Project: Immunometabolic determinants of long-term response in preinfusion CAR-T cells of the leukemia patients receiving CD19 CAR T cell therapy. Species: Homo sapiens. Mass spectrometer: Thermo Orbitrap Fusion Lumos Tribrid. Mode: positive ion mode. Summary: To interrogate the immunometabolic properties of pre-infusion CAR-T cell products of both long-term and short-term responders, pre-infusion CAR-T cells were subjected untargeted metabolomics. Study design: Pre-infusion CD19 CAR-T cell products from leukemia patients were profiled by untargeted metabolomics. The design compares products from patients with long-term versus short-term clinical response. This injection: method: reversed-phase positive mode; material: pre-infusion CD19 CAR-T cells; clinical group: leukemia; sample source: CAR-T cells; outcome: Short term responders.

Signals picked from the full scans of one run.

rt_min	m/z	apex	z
11.83	290.1600	1.9e5	-
11.83	226.0121	1.8e5	-
11.83	123.0804	5.9e5	-
11.83	811.1060	2.4e5	-
11.84	632.6341	2.8e5	-
11.84	202.0887	1.7e5	-
11.85	899.7882	3.9e5	-
11.85	892.7952	3.6e5	1
11.85	822.7549	2.6e5	-
11.85	867.5442	2.5e5	-
11.85	890.7792	2.1e5	-
11.86	685.2041	2.2e5	-
11.88	268.1041	2.6e5	-
11.89	204.1243	7.0e5	-
11.89	610.1845	6.2e5	-
11.89	231.1355	6.2e5	-
11.89	243.1355	5.6e5	-
11.89	241.1196	4.7e5	-
11.89	229.1198	4.7e5	-
11.89	256.1306	4.6e5	-
11.89	270.1462	4.6e5	-
11.89	220.1193	4.1e5	-
11.89	206.1400	3.8e5	-
11.89	206.1036	3.4e5	-
11.90	178.2832	9.6e5	-
11.90	107.9667	8.5e5	-
11.90	610.6245	4.4e5	1
11.90	544.3398	4.3e5	-
11.90	817.6472	3.3e5	-
11.90	862.7859	2.5e5	-
11.90	549.4881	2.5e5	1
11.90	1149.0719	2.2e5	-
11.90	818.6047	2.2e5	-
11.90	936.8228	2.1e5	-
11.90	868.5498	1.9e5	-
11.90	864.8008	1.8e5	-
11.90	895.5755	1.8e5	-
11.91	578.5228	1.1e6	-
11.91	904.8298	1.0e6	1
11.91	575.5037	8.1e5	1
